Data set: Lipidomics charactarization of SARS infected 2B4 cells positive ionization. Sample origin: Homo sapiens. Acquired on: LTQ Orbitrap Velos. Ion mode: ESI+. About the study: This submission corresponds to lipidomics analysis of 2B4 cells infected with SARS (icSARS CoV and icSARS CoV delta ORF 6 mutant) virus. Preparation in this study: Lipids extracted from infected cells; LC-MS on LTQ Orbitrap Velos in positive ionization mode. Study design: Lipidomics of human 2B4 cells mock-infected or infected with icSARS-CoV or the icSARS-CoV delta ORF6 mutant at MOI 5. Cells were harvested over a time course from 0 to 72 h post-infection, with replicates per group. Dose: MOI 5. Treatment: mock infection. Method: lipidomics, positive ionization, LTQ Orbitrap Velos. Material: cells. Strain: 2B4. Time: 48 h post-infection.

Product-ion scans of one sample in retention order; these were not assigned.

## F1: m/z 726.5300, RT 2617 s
337.2828 9
361.2819 16
362.2971 33
363.3088 24
364.2832 73
365.2791 100
366.2770 57
390.2963 39
585.5870 72
708.5920 40

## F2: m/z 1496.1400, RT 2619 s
734.5818 46
735.6338 89
736.6956 55
748.6707 9
749.6499 9
750.7373 5
760.6392 49
761.6493 100
762.6288 60
774.7493 10
775.6837 15
776.7409 6
917.6985 4
918.7175 6
945.6801 5
1437.1827 11

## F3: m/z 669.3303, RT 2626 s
277.3137 8
295.2662 85
339.9963 26
613.4746 6
651.0156 4
652.2835 100

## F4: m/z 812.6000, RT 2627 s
184.0462 100
185.0098 19
627.5899 13

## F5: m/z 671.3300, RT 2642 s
295.2724 36
296.2690 10
297.3018 17
340.0127 4
341.0025 4
342.0284 15
654.2669 100

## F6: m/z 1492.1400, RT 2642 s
706.6099 16
731.7830 7
732.6154 100
734.5953 7
746.6387 14
758.6025 10
760.6277 96
761.6198 9
774.6644 16
786.6475 17
915.6160 5
943.7166 10
1433.2032 7

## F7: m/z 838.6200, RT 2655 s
183.9911 100
184.9924 22
186.0027 4
653.5799 32

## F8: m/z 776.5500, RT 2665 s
184.0810 8
387.2925 40
390.2668 100
416.2863 8
635.5720 8
758.5887 14

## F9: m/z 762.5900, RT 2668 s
184.0458 100
185.0362 29
186.0196 12
378.2691 25
385.2632 8

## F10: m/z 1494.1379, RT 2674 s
732.6173 5
733.6328 8
734.6045 91
748.6459 12
760.6346 100
761.6119 8
762.6472 4
774.6409 13
917.7062 5
943.7008 6
1435.2007 7

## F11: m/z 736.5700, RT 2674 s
184.0723 100
185.0759 26
186.0767 11

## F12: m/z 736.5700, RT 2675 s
184.0194 100
185.0338 29
186.0047 12

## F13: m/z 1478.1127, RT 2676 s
692.6434 6
717.6130 9
718.6470 100
732.6410 13
734.6580 7
744.6332 13
760.5949 63
761.7397 7
762.7299 6
774.6774 14
786.7170 4
943.7980 8
1419.2495 7

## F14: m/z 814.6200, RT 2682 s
184.0726 100
185.0762 23
186.0769 10
673.5133 12

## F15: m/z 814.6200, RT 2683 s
184.0073 100
185.0023 23
186.0061 10
629.6036 20
673.5584 54
691.5582 4
755.5599 10
771.5417 64
772.5819 5

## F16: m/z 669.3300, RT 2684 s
277.2689 10
295.2843 90
340.0134 29
652.2472 100

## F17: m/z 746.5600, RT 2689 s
184.0174 62
184.9592 4
603.5770 9
604.6189 15
605.5749 100
703.5200 9

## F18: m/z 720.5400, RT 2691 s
184.0178 17
577.5984 10
578.6253 14
579.5602 100
580.2164 5

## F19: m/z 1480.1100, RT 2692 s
706.6747 16
718.5889 48
719.5936 48
720.6195 100
732.6520 39
733.6370 12
734.6420 47
735.6054 9
744.6799 9
745.6887 13
746.6169 29
748.5878 44
760.6129 80
761.6139 69
762.7262 45
774.6411 35
775.6581 14
776.6890 7
787.7506 12
903.7617 7
944.7856 10
1421.2803 16

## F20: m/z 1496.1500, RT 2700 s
734.5580 50
735.6237 87
736.6123 44
748.7295 13
749.6307 11
750.6746 6
760.6339 54
761.6560 100
762.6500 62
763.5963 6
774.6881 9
775.6268 15
776.7845 10
918.7744 10
944.7010 5
945.7732 7
1437.1846 13

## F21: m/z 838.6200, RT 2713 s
184.0191 100
184.9907 20
185.9861 4
653.5929 21

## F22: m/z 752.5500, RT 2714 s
359.2538 11
360.2573 19
361.2715 15
363.3040 23
364.2693 21
365.2700 26
366.2695 15
387.3010 6
388.3125 12
389.3202 9
390.2980 76
391.2737 15
392.3033 52
393.3052 67
394.2987 39
611.5657 100
734.6022 44

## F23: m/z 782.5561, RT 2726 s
183.9963 100
599.5262 19
641.5859 7
723.4996 97

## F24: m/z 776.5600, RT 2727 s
184.0725 100
185.0760 24
186.0769 10
387.2869 14
390.2742 4

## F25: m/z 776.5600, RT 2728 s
184.0120 25
184.9955 6
359.2506 4
364.2438 15
387.2914 37
390.2717 100
413.2956 7
416.2971 8
418.2887 24
591.5508 6
635.5552 9
758.5869 20

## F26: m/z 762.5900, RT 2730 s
184.0424 100
185.0223 31
186.0731 10
378.3235 5

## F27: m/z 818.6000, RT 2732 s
184.0103 100
550.3486 12
633.6371 17
677.5887 31
758.6648 7
759.5913 10

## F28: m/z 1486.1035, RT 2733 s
542.4445 12
627.6021 10
690.6797 20
692.5906 64
718.6097 100
719.5900 12
720.5872 16
732.7300 33
746.6155 13
751.7390 12
764.8005 11
767.7288 14
768.7007 62
770.6653 40
780.9364 10
782.7784 37
783.5645 35
794.7651 23
810.7354 9
965.9030 22
1427.3119 18
1452.9657 11

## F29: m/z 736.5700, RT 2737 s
184.0724 100
185.0761 25
186.0767 11

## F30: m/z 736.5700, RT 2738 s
184.0032 100
184.9922 33
185.9964 15
378.2500 6

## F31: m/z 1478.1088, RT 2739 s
692.6436 16
716.6943 4
717.6096 9
718.6030 96
732.6826 17
734.6671 12
744.7117 12
745.6069 4
746.5880 5
760.6862 100
761.6657 5
762.6803 7
774.6135 21
786.7412 12
901.8230 4
943.8173 10
1419.2012 13

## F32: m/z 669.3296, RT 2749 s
277.2451 10
295.2615 88
339.9807 27
613.4587 43
650.7437 4
652.2293 100

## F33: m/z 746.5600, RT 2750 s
184.0192 63
603.5880 9
604.5853 14
605.5707 100
703.5080 5

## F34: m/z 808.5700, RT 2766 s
184.0030 100
184.8895 4
625.5756 10
653.6753 4
749.5643 52

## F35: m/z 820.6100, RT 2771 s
184.0267 100
184.9853 12
551.3610 6
554.3980 5
679.6191 30

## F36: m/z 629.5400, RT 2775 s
269.1988 4
270.1714 5
271.1978 4
341.2891 63
342.2924 100
343.2877 59
345.2758 5

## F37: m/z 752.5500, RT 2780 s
360.2591 4
361.2664 5
363.2842 29
364.2640 37
365.2606 11
366.2640 6
388.3040 6
389.3159 18
390.2673 100
391.2333 10
392.2956 18
393.2992 17
394.2938 10
611.5844 91
734.5831 30

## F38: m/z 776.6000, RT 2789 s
184.0323 100
185.0111 28
186.0230 8
387.2753 6
390.2584 18
392.2878 8
758.5996 6

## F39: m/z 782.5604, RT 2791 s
184.0463 83
599.5482 19
627.5878 65
641.5878 7
723.5484 100

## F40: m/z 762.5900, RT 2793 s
184.0309 100
185.0293 28
186.0079 10

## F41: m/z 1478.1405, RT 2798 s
718.6058 91
719.2896 5
732.7191 15
734.6130 19
744.6184 22
760.6266 100
774.6177 16
901.7267 6
943.7129 10
1419.1488 8

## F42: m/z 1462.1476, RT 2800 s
718.6110 85
732.6399 12
744.6359 100
758.6533 13
901.6312 6
927.6744 7
1403.1614 5

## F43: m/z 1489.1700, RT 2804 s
718.6824 6
719.6047 7
744.6296 100
745.6548 99
758.6763 16
759.7478 16
770.6880 9
771.6804 9
927.7097 7
928.7330 9
1430.2081 5

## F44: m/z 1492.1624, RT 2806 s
718.6572 80
732.6693 20
744.6295 34
745.7312 9
746.6398 18
747.6429 14
748.6205 39
758.8240 4
760.7443 15
774.6686 100
788.6738 12
901.7039 5
957.8187 8
1433.2579 10

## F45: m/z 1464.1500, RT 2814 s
718.6213 65
719.6267 50
720.6216 30
732.6674 11
733.6523 6
734.6313 6
744.6707 33
745.6671 51
746.6556 100
758.6621 6
759.8728 8
760.7028 10
928.7241 5
929.7511 6
1405.3024 11

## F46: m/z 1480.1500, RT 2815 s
706.6207 6
718.6332 50
719.6272 85
720.6248 65
732.6682 10
733.6106 14
734.6164 35
735.6318 18
736.6862 10
744.6362 11
745.7067 21
746.7253 39
748.7377 11
760.6559 68
761.6406 100
762.6375 64
774.6738 18
775.6655 17
776.6475 8
944.6925 7
945.7207 7
1421.2372 15

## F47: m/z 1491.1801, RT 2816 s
719.6567 4
744.6450 64
745.6458 76
746.6685 100
747.6659 87
758.6450 8
759.6334 12
760.6863 12
761.7537 11
772.7084 7
773.6921 5
927.8528 4
928.8024 11
929.7350 8
930.7886 5
1432.2487 12

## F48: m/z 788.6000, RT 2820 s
184.0046 100
185.0031 21
185.9922 6
603.5750 11

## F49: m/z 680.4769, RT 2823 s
184.0774 6
535.6181 7
568.4435 8
623.5128 18
624.4291 100
662.6161 16
663.5278 12

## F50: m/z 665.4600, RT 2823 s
383.1402 5
384.1434 11
385.1465 9
439.2022 14
440.2048 49
441.2076 42
495.2638 16
496.2671 79
497.2700 100
552.3298 7
553.3327 22

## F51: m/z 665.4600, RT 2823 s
552.4100 7
553.3995 14
608.5399 27
609.4325 100
610.1157 4

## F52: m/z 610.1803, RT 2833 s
91.0571 6
149.0442 16
167.0547 5
221.0832 30
239.0936 16
281.0499 14
285.0082 45
299.0602 24
344.9746 7
355.0681 100
400.9826 11
415.0338 7
418.9931 9
440.2050 4
441.2069 6
496.2664 8
497.2698 20
498.2729 5

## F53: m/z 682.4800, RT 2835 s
146.9506 5
264.2243 72
266.3232 6
311.3238 6
345.2909 13
383.3643 6
502.5324 100
504.5976 15
520.6343 36
536.5140 47
558.5891 41
626.4966 16
664.5356 29
665.5759 35
673.8547 23

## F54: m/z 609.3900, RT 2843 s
327.0713 6
328.0794 9
329.0824 5
383.1385 14
384.1421 44
385.1450 36
439.2007 21
440.2043 80
441.2071 100
496.2673 43
497.2696 97

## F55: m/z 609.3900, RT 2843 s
355.0935 34
496.3298 4
497.2933 9
552.4023 24
553.3670 100
554.0123 5

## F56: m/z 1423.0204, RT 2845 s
677.7830 8
678.7213 23
692.0840 10
703.5867 7
704.6841 26
705.7134 84
718.7266 100
719.7446 11
720.6399 28
732.7325 10
733.8652 26
744.6324 6
870.7446 8
901.7167 60
902.8972 18
903.8647 23
1249.8453 4
1364.1133 8

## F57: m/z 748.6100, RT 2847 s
184.0324 100
185.0294 23
186.0226 9
364.2495 10
385.2659 4

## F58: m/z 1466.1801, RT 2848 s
718.6194 14
719.6490 17
720.6478 83
721.6133 9
722.7036 4
733.7515 4
734.6669 13
744.7418 5
745.6106 6
746.6732 100
747.6736 33
748.6233 19
760.7560 20
903.7773 7
929.7926 9
1407.1705 10

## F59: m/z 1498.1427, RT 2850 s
704.6089 49
721.6995 43
722.7214 40
735.7286 49
746.7146 45
747.7764 50
748.6750 47
749.7183 98
750.6392 61
751.6691 46
754.8193 39
761.7134 48
763.7048 65
766.7112 59
777.6782 39
780.7588 53
782.6829 36
794.7678 100
977.8365 37
978.7305 46
1438.2922 35
1439.2269 41

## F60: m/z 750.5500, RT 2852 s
184.0327 32
184.9957 11
186.0781 8
359.2581 19
361.2749 18
364.2490 100
387.2784 47
390.2889 79
392.2911 60
609.5977 9
732.5853 32

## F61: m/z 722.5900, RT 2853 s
184.0724 100
185.0761 26
186.0768 11

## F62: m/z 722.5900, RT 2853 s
184.0520 100
185.0501 32
186.0350 12
663.5353 36

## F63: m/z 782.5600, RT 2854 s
184.0361 100
599.5391 15
627.5781 100
641.5578 50
723.5078 79
